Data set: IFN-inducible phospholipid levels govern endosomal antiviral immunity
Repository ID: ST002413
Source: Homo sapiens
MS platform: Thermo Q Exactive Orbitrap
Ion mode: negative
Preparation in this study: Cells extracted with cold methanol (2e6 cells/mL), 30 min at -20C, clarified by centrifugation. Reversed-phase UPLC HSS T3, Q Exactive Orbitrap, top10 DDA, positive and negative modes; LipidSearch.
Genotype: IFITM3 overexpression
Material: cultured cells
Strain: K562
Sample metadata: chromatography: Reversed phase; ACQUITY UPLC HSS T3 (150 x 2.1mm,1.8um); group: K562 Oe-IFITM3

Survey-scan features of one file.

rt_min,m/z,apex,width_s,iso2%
5.55,162.034,2.4e4,18,-
5.55,488.131,6.6e3,18,-
5.55,478.151,6.5e3,16,-
5.55,370.132,5.4e3,15,-
5.55,231.125,4.3e3,3,-
5.55,557.180,4.1e3,14,-
5.55,451.132,4.0e3,14,-
5.56,411.096,1.4e4,17,-
5.56,183.139,1.2e4,408,-
5.56,321.212,7.2e3,4,-
5.56,160.912,5.5e3,17,-
5.56,182.857,5.0e3,24,-
5.56,190.859,4.9e3,27,-
5.56,385.966,4.6e3,33,-
5.56,239.060,4.3e3,20,-
5.56,150.889,4.3e3,10,-
5.56,339.328,4.1e3,33,-
5.56,297.208,4.0e3,5,-
5.57,469.160,9.0e3,11,-
5.57,371.126,8.7e3,8,-
5.57,646.333,6.6e3,9,-
5.57,412.122,6.1e3,17,-
5.57,423.184,6.0e3,8,-
5.57,243.900,4.7e3,17,-
5.57,398.143,4.6e3,6,-
5.57,297.145,4.1e3,17,-
5.58,183.011,2.3e4,17,-
5.58,393.210,1.6e4,17,-
5.58,380.161,1.1e4,12,-
5.58,194.082,1.1e4,6,-
5.58,487.133,7.7e3,17,-
5.58,239.872,4.8e3,18,-
5.58,311.741,4.7e3,3,-
5.58,543.164,4.5e3,15,-
5.58,556.119,4.3e3,16,-
5.58,1380.997,4.2e3,24,-
5.59,551.163,5.1e3,17,-
5.60,179.860,4.8e3,32,-
5.60,163.040,4.1e3,12,-
5.61,570.135,5.0e3,17,-
5.61,295.265,4.7e3,75,-
5.61,553.179,4.4e3,10,-
5.61,200.137,3.9e3,19,-
5.61,299.224,3.7e3,8,-
5.63,197.155,1.4e4,197,-
5.63,255.089,5.2e3,29,-
5.63,395.131,4.3e3,16,-
5.63,270.944,4.2e3,11,-
5.63,270.861,3.7e3,10,-
5.64,385.173,5.1e3,34,-
5.64,236.871,4.9e3,36,-
5.64,1281.004,4.6e3,8,-
5.65,240.206,4.7e3,17,-
5.68,223.020,6.1e3,21,-
5.68,253.146,5.7e3,50,-
5.68,182.082,3.9e3,19,-
5.69,216.125,5.2e3,62,-
5.69,356.089,5.2e3,3,-
5.69,197.021,4.9e3,54,-
5.69,251.166,4.0e3,13,-
5.69,207.114,4.0e3,21,-
5.70,713.184,6.0e3,6,-
5.70,421.933,4.2e3,12,-
5.71,345.245,5.7e3,10,-
5.72,297.048,1.7e4,4,-
5.72,619.291,6.3e3,3,-
5.72,162.940,3.9e3,33,-
5.72,160.977,3.8e3,20,-
5.73,393.297,3.9e3,8,-
5.73,197.130,3.9e3,3,-
5.73,212.104,3.7e3,6,-
5.75,152.071,4.1e3,16,-
5.75,150.889,3.9e3,11,-
5.77,210.067,4.5e3,8,-
5.77,319.229,3.9e3,3,-
5.77,206.094,3.8e3,11,-
5.78,220.914,4.9e3,67,-
5.78,466.971,4.3e3,13,-
5.78,373.012,5.1e3,18,-
5.78,195.114,3.8e3,15,-
5.79,167.107,4.1e3,24,-
5.79,255.223,4.0e3,13,-
5.80,342.130,5.1e3,39,-
5.81,448.139,4.4e3,4,-
5.81,242.185,4.4e3,25,-
5.81,248.141,4.1e3,7,-
5.81,176.930,3.8e3,44,-
5.81,288.949,3.7e3,26,-
5.83,217.009,3.7e3,33,-
5.84,159.975,2.3e4,141,-
5.85,249.079,4.6e3,5,-
5.85,178.966,3.7e3,16,-
5.88,485.281,2.6e4,4,-
5.89,317.978,4.1e3,33,-
5.90,223.171,3.8e3,9,-
5.91,338.189,7.7e3,27,-
5.92,529.307,1.4e4,4,-
5.92,255.089,5.0e3,12,-
5.92,366.995,4.2e3,26,-
5.92,387.028,3.9e3,30,-
5.92,171.958,5.5e3,44,-
5.92,297.208,3.9e3,19,-
5.92,448.139,3.8e3,11,-
5.92,288.949,3.7e3,10,-
5.93,573.334,1.1e4,5,-
5.94,335.191,1.0e4,6,-
5.94,232.966,5.3e3,98,-
5.94,217.076,4.9e3,99,-
5.94,617.360,4.5e3,2,-
5.95,323.191,2.6e4,4,-
5.95,202.099,4.1e3,24,-
5.95,200.137,3.7e3,11,-
5.96,321.245,4.3e3,7,-
5.96,160.976,3.8e3,8,-
5.98,370.952,4.6e3,18,-
5.99,150.067,1.7e4,9,-
5.99,378.158,1.2e4,4,-
5.99,1380.996,4.5e3,8,-
6.00,242.874,4.4e3,17,-
6.02,337.186,3.2e4,29,-
6.02,375.184,4.7e3,4,-
6.02,247.171,7.4e3,5,-
6.02,209.155,4.9e3,67,-
6.02,557.335,4.7e3,8,-
6.02,195.103,4.2e3,27,-
6.02,309.281,3.8e3,71,-
6.04,285.244,4.7e3,5,-
6.04,236.141,4.5e3,41,-
6.04,389.181,4.0e3,10,-
6.04,238.949,3.7e3,14,-
6.04,154.098,3.7e3,19,-
6.04,416.024,5.1e3,45,-
6.04,183.066,3.9e3,22,-
6.06,172.098,4.6e3,32,-
6.07,269.152,7.4e3,16,-
6.07,426.114,5.2e3,13,-
6.07,182.857,4.7e3,19,-
6.07,166.098,4.5e3,14,-
6.07,234.982,4.2e3,32,-
6.07,240.206,3.8e3,14,-
6.08,429.335,2.0e4,5,-
6.08,415.320,1.4e4,5,-
6.08,299.224,6.4e3,27,-
6.08,371.950,5.0e3,15,-
6.08,272.862,4.2e3,29,-
6.08,196.994,3.8e3,19,-
6.09,183.012,2.5e4,14,-
6.09,325.202,2.2e4,11,-
6.09,325.160,1.2e4,8,-
6.09,234.873,6.6e3,36,-
6.09,255.248,6.5e3,23,-
6.09,492.167,6.4e3,15,-
6.09,475.201,6.3e3,11,-
6.09,329.188,5.5e3,8,-
6.09,409.147,4.7e3,16,-
6.09,203.094,4.5e3,5,-
6.09,325.020,4.4e3,8,-
6.09,223.171,4.0e3,14,-
6.09,210.849,3.9e3,14,-
6.10,407.225,1.7e4,12,-
6.10,195.906,1.5e4,154,-
6.10,489.193,1.3e4,14,-
6.10,498.265,1.2e4,4,-
6.10,409.168,9.7e3,10,-
6.10,501.149,8.2e3,15,-
6.10,243.900,8.0e3,13,-
6.10,583.152,7.6e3,5,-
6.10,488.131,6.4e3,17,-
6.10,325.796,6.2e3,11,-
6.10,489.229,5.9e3,13,-
6.10,447.182,5.8e3,11,-
6.10,491.361,4.6e3,12,-
6.10,565.178,4.6e3,11,-
6.10,325.249,4.1e3,10,-
6.10,239.872,3.7e3,13,-
6.11,383.145,2.4e4,11,-
6.11,673.361,1.8e4,8,-
6.11,465.104,1.0e4,14,-
6.11,483.175,8.0e3,11,-
6.11,445.145,7.3e3,13,-
6.11,423.163,6.8e3,12,-
6.11,495.141,6.1e3,12,-
6.11,192.856,5.3e3,10,-
6.11,571.196,4.8e3,11,-
6.11,172.830,4.7e3,15,-
6.11,551.163,4.3e3,13,-
6.11,165.837,4.3e3,6,-
6.11,487.133,4.3e3,12,-
6.11,170.118,3.8e3,6,-
6.12,150.067,2.0e4,11,-
6.12,475.177,1.3e4,12,-
6.12,651.379,1.2e4,6,-
6.12,600.334,7.8e3,3,-
6.12,468.122,6.7e3,13,-
6.12,584.151,5.4e3,11,-
6.12,255.161,5.4e3,13,-
6.12,659.345,5.3e3,13,-
6.12,557.180,5.1e3,11,-
6.12,450.156,4.8e3,13,-
6.12,513.154,4.5e3,8,-
6.12,217.879,4.5e3,12,-
6.12,335.191,4.3e3,6,-
6.12,225.125,4.0e3,22,-
6.12,152.082,4.0e3,3,-
6.12,296.261,3.8e3,4,-
6.13,425.112,1.6e4,13,-
6.13,174.861,8.1e3,20,-
6.13,502.147,6.4e3,10,-
6.13,426.138,6.3e3,11,-
6.13,709.432,5.8e3,8,-
6.13,305.024,5.7e3,32,-
6.13,1465.972,5.6e3,39,-
6.13,201.859,5.1e3,23,-
6.13,437.109,4.9e3,13,-
6.13,245.896,4.3e3,5,-
6.13,437.199,4.2e3,14,-
6.13,200.137,3.8e3,6,-
6.13,205.160,3.7e3,4,-
6.14,200.859,2.1e4,21,-
6.14,381.115,9.0e3,13,-
6.14,469.160,6.8e3,15,-
6.14,465.147,6.5e3,11,-
6.14,507.150,5.9e3,14,-
6.14,317.891,5.6e3,29,-
6.14,283.249,5.5e3,33,-
6.14,412.159,5.3e3,11,-
6.14,586.317,5.1e3,2,-
6.14,265.218,4.9e3,48,-
6.14,594.343,4.4e3,3,-
6.14,209.850,4.1e3,17,-
6.14,297.145,3.8e3,28,-
6.14,180.923,3.7e3,16,-
6.15,341.271,7.3e3,15,-
6.15,186.158,6.8e3,152,-
6.15,255.089,4.9e3,13,-
6.15,179.860,4.5e3,25,-
6.15,217.110,4.4e3,22,-
6.15,448.140,4.4e3,12,-
6.15,285.245,4.1e3,7,-
6.15,150.056,4.0e3,36,-
6.15,408.228,4.0e3,12,-
6.15,216.998,3.9e3,37,-
6.16,385.142,9.6e3,16,-
6.16,1380.998,6.1e3,8,-
6.16,570.134,4.9e3,10,-
6.17,553.179,4.9e3,19,-
6.17,236.871,4.1e3,49,-
6.18,387.028,4.8e3,14,-
6.18,209.130,4.7e3,15,-
6.18,562.317,4.5e3,3,-
6.18,169.062,4.1e3,18,-
6.18,409.184,3.7e3,10,-
6.19,576.333,4.9e3,3,-
6.19,297.208,4.9e3,30,-
6.19,311.261,3.9e3,4,-
6.20,167.107,4.3e3,12,-
6.20,1281.003,4.1e3,6,-
6.20,153.092,4.1e3,9,-
6.20,240.206,3.9e3,7,-
6.21,367.217,2.3e4,4,-
6.21,258.902,6.4e3,18,-
6.21,459.329,4.4e3,5,-
6.23,241.212,3.8e3,11,-
6.24,239.872,5.0e3,23,-
6.24,403.129,4.1e3,20,-
6.26,171.027,5.4e3,28,-
6.26,299.160,4.4e3,6,-
6.26,349.207,4.2e3,6,-
6.26,242.185,4.0e3,13,-
6.27,150.067,1.8e4,2,-
6.27,166.993,3.9e3,67,-
6.28,498.265,1.8e4,3,-
6.29,331.002,4.5e3,8,-
6.29,268.069,3.7e3,5,-
6.30,1165.991,4.7e3,32,-
6.32,557.336,1.0e4,9,-
6.32,314.970,4.2e3,27,-
6.32,373.012,3.9e3,17,-
6.32,344.981,3.7e3,6,-
6.33,461.100,3.8e3,4,-
6.33,184.098,4.5e3,11,-
6.33,166.098,4.0e3,15,-
6.34,366.995,4.2e3,26,-
6.35,411.244,1.2e4,5,-
6.35,1465.973,3.7e3,2,-
6.36,608.360,8.0e3,5,-
6.36,422.329,5.4e3,6,-
6.36,186.122,4.6e3,73,-
6.36,167.107,3.8e3,14,-
6.37,150.067,1.6e4,7,-
6.37,526.260,9.3e3,3,-
6.37,656.159,7.9e3,6,-
6.37,408.314,5.2e3,10,-
6.39,403.197,1.8e4,21,-
6.39,219.978,1.1e4,31,-
6.39,283.139,5.3e3,24,-
6.39,352.980,4.2e3,17,-
6.39,162.940,3.8e3,24,-
6.40,485.284,5.6e3,6,-
6.40,522.286,5.5e3,5,-
6.41,192.103,5.5e3,93,-
6.41,371.950,4.7e3,23,-
6.41,207.114,4.1e3,3,-
6.42,455.270,7.7e3,5,-
6.42,331.001,3.8e3,12,-
6.43,150.067,1.8e4,4,-
6.43,255.248,5.5e3,9,-
6.43,425.111,4.3e3,6,-
6.43,437.109,3.8e3,3,-
6.44,289.947,5.1e3,83,-
6.45,369.129,4.8e3,28,-
6.46,499.297,7.2e3,4,-
6.46,1380.996,5.0e3,9,-
6.47,237.951,4.3e3,87,-
6.47,332.272,3.8e3,6,-
6.48,311.151,5.2e3,19,-
6.48,234.159,4.1e3,9,-
6.48,240.206,3.8e3,10,-
6.49,466.971,4.0e3,8,-
6.50,221.155,9.9e3,19,-
6.50,370.952,4.7e3,22,-
6.50,272.232,4.3e3,11,-
6.50,202.099,3.8e3,17,-
6.50,543.323,3.8e3,4,-
6.51,358.997,4.1e3,32,-
6.51,191.984,4.0e3,15,-
6.51,225.114,3.8e3,10,-
6.51,262.977,3.7e3,8,-
6.51,198.114,3.7e3,14,-
6.52,311.189,3.9e3,7,-
6.53,283.249,4.5e3,17,-
6.53,713.354,4.1e3,3,-
6.53,241.120,4.0e3,2,-
6.53,311.261,3.9e3,12,-
6.53,200.137,3.8e3,25,-
6.53,153.092,3.7e3,18,-
6.53,415.272,5.3e3,9,-
6.54,373.012,5.5e3,21,-
6.56,150.067,2.0e4,7,-
6.58,313.080,1.1e4,4,-
6.58,552.333,7.2e3,3,-
6.58,301.240,5.1e3,19,-
6.58,299.007,4.5e3,33,-
6.58,453.954,4.4e3,28,-
6.59,597.307,1.3e4,3,-
6.59,199.098,7.5e3,42,-
6.59,538.317,5.4e3,4,-
6.59,212.104,5.3e3,12,-
6.60,241.120,4.5e3,4,-
6.60,452.956,4.1e3,17,-
6.61,303.201,8.2e3,7,-
6.61,522.286,8.1e3,6,-
6.61,237.187,6.5e3,60,-
6.61,271.193,5.2e3,44,-
6.61,211.930,5.1e3,37,-
6.61,214.153,5.1e3,116,-
6.61,314.970,4.6e3,5,-
6.63,150.067,2.2e4,11,-
6.63,243.161,6.3e3,32,-
6.63,192.114,6.1e3,10,-
6.63,217.110,5.8e3,24,-
6.63,255.223,5.6e3,46,-
6.63,205.110,4.4e3,36,-
6.63,789.551,4.3e3,8,-
6.63,222.125,3.7e3,14,-
6.63,223.083,3.7e3,4,-
6.64,425.183,2.5e4,10,-
6.64,238.871,9.0e3,32,-
6.64,497.191,7.4e3,9,-
6.64,255.136,7.2e3,13,-
6.64,264.198,5.5e3,36,-
6.64,398.164,5.3e3,11,-
6.64,217.879,5.3e3,15,-
6.64,272.862,5.2e3,10,-
6.64,176.930,5.1e3,54,-
6.64,201.859,4.8e3,12,-
6.64,1057.656,4.7e3,5,-
6.64,1281.002,4.6e3,12,-
6.64,584.150,4.4e3,6,-
6.64,451.216,4.3e3,8,-
6.64,311.137,4.3e3,40,-
6.64,339.328,4.2e3,22,-
6.65,214.190,1.8e4,77,-
6.65,509.158,9.2e3,3,-
6.65,258.902,6.3e3,13,-
6.65,249.150,5.8e3,11,-
6.65,172.830,5.7e3,19,-
6.65,242.185,5.3e3,42,-
6.65,340.183,5.2e3,7,-
6.65,557.180,5.0e3,11,-
6.65,182.857,4.9e3,15,-
6.65,265.218,4.7e3,34,-
6.65,161.894,4.4e3,19,-
6.65,403.130,4.4e3,5,-
6.65,150.889,4.4e3,52,-
6.65,426.175,4.3e3,7,-
6.65,163.840,3.9e3,7,-
6.65,307.266,3.8e3,10,-
6.65,217.009,3.7e3,29,-
6.66,439.127,1.9e4,8,-
